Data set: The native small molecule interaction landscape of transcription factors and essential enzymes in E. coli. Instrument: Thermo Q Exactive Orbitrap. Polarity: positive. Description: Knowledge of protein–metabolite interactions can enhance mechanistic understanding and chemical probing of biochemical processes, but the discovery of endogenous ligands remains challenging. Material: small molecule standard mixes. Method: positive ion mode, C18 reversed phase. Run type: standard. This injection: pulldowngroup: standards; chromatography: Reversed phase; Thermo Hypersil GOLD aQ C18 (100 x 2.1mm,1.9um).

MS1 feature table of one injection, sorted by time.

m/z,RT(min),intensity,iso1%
237.221,2.52,2.1e4,-
298.978,2.54,1.1e5,-
323.196,2.54,1.1e5,-
260.975,2.54,6.9e4,-
280.968,2.54,5.6e4,-
263.094,2.54,3.1e4,-
320.885,2.54,3.0e4,-
273.032,2.55,2.0e5,-
365.043,2.55,2.0e5,-
423.000,2.55,1.8e5,-
320.978,2.55,1.3e5,-
319.038,2.55,1.2e5,-
166.086,2.55,1.0e5,-
265.118,2.55,8.4e4,-
307.087,2.55,7.7e4,-
322.976,2.55,7.4e4,-
464.967,2.55,7.2e4,-
293.934,2.55,2.8e4,-
166.967,2.55,1.9e4,-
227.128,2.55,1.8e4,-
217.032,2.57,1.7e5,-
359.173,2.57,6.4e4,-
252.893,2.57,3.0e4,-
314.891,2.57,3.0e4,-
323.923,2.57,2.9e4,-
467.875,2.57,2.5e4,-
350.910,2.57,2.4e4,-
204.016,2.57,2.2e4,-
432.280,2.59,7.1e4,-
260.176,2.59,5.1e4,-
217.954,2.59,3.8e4,-
334.878,2.59,2.8e4,-
250.934,2.59,2.8e4,-
282.222,2.59,2.3e4,-
312.890,2.59,2.0e4,-
284.884,2.61,4.5e4,-
439.844,2.61,3.0e4,-
326.872,2.61,2.6e4,-
342.264,2.61,2.2e4,-
460.238,2.62,5.0e4,-
209.074,2.62,3.3e4,-
355.895,2.62,2.4e4,-
371.772,2.62,2.3e4,-
476.264,2.64,7.0e4,-
200.851,2.64,3.1e4,-
250.963,2.64,1.9e4,-
186.936,2.64,1.8e4,-
358.862,2.66,4.7e4,-
292.974,2.66,4.1e4,-
246.990,2.66,2.8e4,-
223.964,2.66,2.5e4,-
227.975,2.66,2.3e4,-
176.965,2.66,2.3e4,-
278.888,2.67,3.7e5,7
252.958,2.67,2.1e5,-
226.089,2.67,1.7e5,-
179.030,2.67,9.1e4,-
277.917,2.67,7.9e4,-
277.881,2.67,4.9e4,-
252.848,2.67,4.8e4,-
292.926,2.67,4.6e4,-
467.801,2.67,4.4e4,-
174.961,2.67,4.4e4,-
173.870,2.67,3.9e4,-
158.958,2.67,3.7e4,-
283.026,2.67,3.6e4,-
354.911,2.67,3.5e4,-
267.044,2.67,3.3e4,-
325.001,2.67,3.2e4,-
299.879,2.67,3.0e4,-
306.905,2.67,2.7e4,-
248.914,2.67,2.4e4,-
193.016,2.67,2.4e4,-
172.032,2.67,2.4e4,-
225.075,2.67,2.3e4,-
273.042,2.67,2.2e4,-
193.049,2.67,1.9e4,-
173.961,2.69,3.1e5,-
391.130,2.69,2.7e5,-
244.867,2.69,2.0e5,-
266.161,2.69,1.9e5,-
260.918,2.69,1.2e5,-
380.222,2.69,1.2e5,-
296.844,2.69,1.1e5,-
236.833,2.69,1.0e5,-
263.901,2.69,1.0e5,-
256.841,2.69,9.3e4,-
221.103,2.69,9.1e4,-
218.117,2.69,7.6e4,-
339.134,2.69,5.9e4,-
170.990,2.69,4.9e4,-
374.822,2.69,4.8e4,-
384.846,2.69,4.5e4,-
408.825,2.69,4.5e4,-
304.941,2.69,4.2e4,-
196.883,2.69,4.0e4,-
162.833,2.69,3.4e4,-
238.830,2.69,3.4e4,-
267.871,2.69,3.2e4,-
359.193,2.71,2.3e5,-
260.128,2.71,1.2e5,-
222.899,2.71,1.2e5,-
476.306,2.71,8.0e4,-
268.859,2.71,7.8e4,-
363.209,2.71,7.6e4,-
261.131,2.71,7.3e4,-
291.896,2.71,6.8e4,-
375.167,2.71,6.7e4,-
335.195,2.71,6.4e4,-
232.923,2.71,4.6e4,-
439.880,2.71,4.6e4,-
351.192,2.71,4.4e4,-
353.206,2.71,4.2e4,-
457.931,2.71,3.9e4,-
288.925,2.71,3.8e4,-
203.989,2.71,3.8e4,-
265.253,2.71,3.5e4,-
412.851,2.71,3.5e4,-
310.860,2.71,3.4e4,-
274.909,2.71,3.3e4,-
400.800,2.71,3.2e4,-
307.166,2.71,3.2e4,-
421.833,2.71,3.1e4,-
282.913,2.71,3.0e4,-
160.076,2.71,3.0e4,-
295.921,2.71,2.8e4,-
294.884,2.71,2.7e4,-
232.883,2.71,2.7e4,-
161.096,2.71,2.6e4,-
254.954,2.71,2.5e4,-
182.096,2.71,2.4e4,-
159.969,2.71,2.4e4,-
270.902,2.71,2.2e4,-
180.946,2.71,2.2e4,-
163.099,2.72,2.5e5,23
504.264,2.72,6.5e4,-
178.872,2.72,4.2e4,-
174.055,2.72,3.2e4,-
188.070,2.72,3.2e4,-
279.946,2.72,3.1e4,-
268.868,2.72,2.8e4,-
170.914,2.72,2.5e4,-
222.113,2.74,9.3e4,-
431.120,2.74,3.9e4,-
214.930,2.74,2.5e4,-
364.834,2.76,2.3e5,-
268.904,2.76,1.8e5,-
390.192,2.76,1.1e5,-
192.979,2.76,1.0e5,-
359.070,2.76,1.0e5,-
246.931,2.76,4.3e4,-
212.870,2.76,3.8e4,-
452.771,2.76,3.5e4,-
258.955,2.76,3.4e4,-
383.188,2.76,3.2e4,-
179.656,2.76,2.8e4,-
386.822,2.76,2.6e4,-
326.873,2.76,2.3e4,-
227.128,2.76,2.2e4,-
296.899,2.77,3.4e5,7
286.870,2.77,2.1e5,-
295.928,2.77,1.6e5,-
264.913,2.77,6.0e4,-
294.903,2.77,4.4e4,-
425.864,2.77,3.6e4,-
384.819,2.77,3.5e4,-
397.845,2.77,3.3e4,-
324.893,2.77,3.2e4,-
342.916,2.77,3.0e4,-
181.987,2.77,2.8e4,-
257.099,2.77,2.5e4,-
253.880,2.77,2.3e4,-
171.033,2.77,1.9e4,-
181.086,2.77,1.8e4,-
310.915,2.79,8.7e4,-
314.096,2.79,7.7e4,-
240.909,2.79,7.6e4,-
282.950,2.79,7.1e4,-
420.023,2.79,6.5e4,-
668.345,2.79,6.4e4,76
520.333,2.79,5.7e4,-
350.819,2.79,4.2e4,-
378.814,2.79,3.1e4,-
402.891,2.79,2.6e4,-
274.934,2.79,2.3e4,-
211.907,2.79,2.1e4,-
183.062,2.81,2.0e5,-
298.155,2.81,1.7e5,-
282.123,2.81,6.4e4,-
448.040,2.81,6.2e4,-
548.292,2.81,4.5e4,-
226.952,2.81,4.1e4,-
305.157,2.81,3.2e4,-
231.048,2.81,2.5e4,-
355.895,2.81,2.3e4,-
247.026,2.83,2.5e5,-
257.011,2.83,2.3e5,-
271.027,2.83,1.1e5,-
182.977,2.83,8.2e4,-
230.129,2.83,7.3e4,-
266.995,2.83,5.5e4,-
197.077,2.83,5.5e4,-
346.951,2.83,4.4e4,-
422.841,2.83,4.0e4,-
296.929,2.83,2.4e4,-
223.118,2.83,2.0e4,-
156.102,2.83,2.0e4,-
284.988,2.84,3.5e5,-
446.254,2.84,2.6e5,-
227.050,2.84,2.2e5,-
453.344,2.84,2.0e5,-
206.974,2.84,1.8e5,-
237.005,2.84,1.8e5,-
352.904,2.84,1.6e5,-
222.989,2.84,1.6e5,-
213.034,2.84,1.2e5,-
261.042,2.84,1.0e5,-
383.923,2.84,8.9e4,-
384.931,2.84,7.3e4,-
241.029,2.84,6.8e4,-
430.919,2.84,6.8e4,-
209.012,2.84,6.7e4,-
256.003,2.84,6.2e4,-
340.954,2.84,6.1e4,-
259.011,2.84,5.9e4,-
256.100,2.84,5.4e4,-
368.920,2.84,5.2e4,-
270.990,2.84,4.6e4,-
252.980,2.84,4.5e4,-
311.167,2.84,4.4e4,-
261.024,2.84,4.2e4,-
350.910,2.84,3.8e4,-
219.032,2.84,3.1e4,-
275.021,2.84,2.5e4,-
271.180,2.84,2.4e4,-
439.844,2.84,2.3e4,-
334.878,2.84,2.1e4,-
183.080,2.84,1.8e4,-
233.129,2.86,1.1e5,-
216.102,2.86,9.8e4,-
296.882,2.86,3.0e4,-
293.934,2.86,3.0e4,-
219.186,2.86,2.2e4,-
304.941,2.86,2.1e4,-
251.128,2.88,6.9e4,-
413.035,2.88,5.4e4,-
592.318,2.88,3.9e4,-
276.842,2.88,3.0e4,-
306.883,2.88,2.0e4,-
258.087,2.90,1.7e5,-
304.129,2.90,5.4e4,-
254.943,2.90,2.3e4,-
174.055,2.90,2.2e4,-
286.879,2.90,2.0e4,-
164.107,2.92,2.1e5,20
325.058,2.92,6.8e4,-
217.954,2.92,2.4e4,-
188.071,2.92,2.2e4,-
241.216,2.92,2.1e4,-
330.327,2.92,2.1e4,-
253.881,2.92,1.9e4,-
267.150,2.93,2.1e5,17
701.057,2.93,1.8e5,32
765.005,2.93,1.4e5,-
333.044,2.93,1.3e5,35
360.004,2.93,1.2e5,-
489.061,2.93,9.6e4,-
663.086,2.93,8.3e4,-
633.144,2.93,7.6e4,-
449.108,2.93,6.7e4,-
395.023,2.93,5.0e4,-
282.123,2.93,4.6e4,-
329.178,2.93,2.3e4,-
281.248,2.93,2.1e4,-
181.122,2.93,2.0e4,-
183.912,2.93,1.7e4,-
399.348,2.93,1.7e4,-
297.148,2.95,7.1e4,-
259.027,2.95,6.4e4,-
313.118,2.95,5.3e4,-
270.859,2.95,4.4e4,-
285.042,2.95,3.0e4,-
167.107,2.95,3.0e4,-
453.344,2.97,3.4e5,24
328.871,2.97,9.9e4,-
475.326,2.97,6.0e4,-
222.000,2.97,3.2e4,-
348.100,2.99,2.2e5,-
226.894,2.99,1.1e5,-
338.142,2.99,2.7e4,-
225.886,2.99,2.3e4,-
299.295,2.99,2.1e4,-
339.199,2.99,2.1e4,-
163.076,2.99,1.8e4,-
350.097,3.01,7.2e4,-
340.905,3.01,2.6e4,-
213.886,3.01,2.5e4,-
429.138,3.01,2.5e4,-
309.936,3.01,2.2e4,-
282.222,3.01,1.8e4,-
227.000,3.02,1.5e5,-
378.083,3.02,1.2e5,27
361.140,3.02,1.1e5,-
173.078,3.02,7.2e4,-
313.001,3.02,5.4e4,-
237.149,3.02,3.7e4,-
359.025,3.02,3.2e4,-
195.138,3.02,1.9e4,-
396.322,3.02,1.8e4,-
309.944,3.02,1.8e4,-
478.111,3.04,3.2e5,25
360.138,3.04,8.1e4,-
476.132,3.04,7.8e4,-
365.836,3.04,2.4e4,-
273.006,3.04,2.3e4,-
273.042,3.04,2.2e4,-
548.313,3.06,1.1e5,-
566.429,3.06,9.0e4,-
151.039,3.08,3.4e5,-
208.953,3.08,3.0e5,-
400.926,3.08,1.6e5,-
315.016,3.08,1.6e5,-
281.982,3.08,1.5e5,-
222.969,3.08,1.3e5,-
228.102,3.08,1.3e5,-
285.028,3.08,1.1e5,-
280.995,3.08,9.2e4,-
413.933,3.08,8.6e4,-
441.298,3.08,7.9e4,32
206.974,3.08,6.9e4,-
290.972,3.08,6.6e4,-
182.058,3.08,4.8e4,-
226.066,3.09,3.4e5,-
170.058,3.09,3.4e5,-
298.020,3.09,3.3e5,15
238.016,3.09,3.3e5,-
365.936,3.09,3.2e5,-
384.053,3.09,3.1e5,-
217.990,3.09,3.1e5,-
236.037,3.09,2.9e5,-
411.942,3.09,2.9e5,-
234.021,3.09,2.9e5,-
393.074,3.09,2.9e5,-
232.028,3.09,2.9e5,-
401.913,3.09,2.8e5,-
315.986,3.09,2.7e5,-
353.985,3.09,2.7e5,-
368.001,3.09,2.7e5,-
442.056,3.09,2.3e5,-
279.019,3.09,2.3e5,-
269.998,3.09,2.3e5,-
355.123,3.09,2.3e5,-
237.972,3.09,2.2e5,-
391.936,3.09,2.2e5,-
182.064,3.09,2.0e5,-
254.060,3.09,1.9e5,-
377.958,3.09,1.9e5,-
254.097,3.09,1.9e5,-
347.925,3.09,1.8e5,-
430.059,3.09,1.7e5,-
201.995,3.09,1.7e5,-
234.061,3.09,1.7e5,-
383.902,3.09,1.6e5,-
236.050,3.09,1.6e5,-
265.004,3.09,1.4e5,-
278.032,3.09,1.4e5,-
236.001,3.09,1.4e5,-
410.970,3.09,1.4e5,-
357.066,3.09,1.3e5,-
307.015,3.09,1.3e5,-
383.947,3.09,1.2e5,-
202.015,3.09,1.1e5,-
268.076,3.09,1.1e5,-
265.014,3.09,1.1e5,-
264.054,3.09,1.1e5,-
270.007,3.09,1.0e5,-
396.955,3.09,1.0e5,-
288.071,3.09,9.7e4,-
317.983,3.09,9.7e4,-
177.995,3.09,9.4e4,-
375.961,3.09,9.4e4,-
425.957,3.09,9.3e4,-
403.910,3.09,9.1e4,-
193.990,3.09,8.8e4,-
192.011,3.09,7.5e4,-
208.006,3.09,7.4e4,-
324.019,3.09,7.2e4,-
179.974,3.09,6.9e4,-
218.011,3.09,6.8e4,-
271.995,3.09,6.7e4,-
268.049,3.09,6.4e4,-
321.030,3.09,6.3e4,-
443.913,3.09,5.9e4,-
330.107,3.09,5.8e4,-
231.970,3.09,5.7e4,-
253.987,3.09,5.3e4,-
208.990,3.09,4.7e4,-
413.266,3.09,4.3e4,-
238.965,3.09,4.2e4,-
273.167,3.09,4.0e4,-
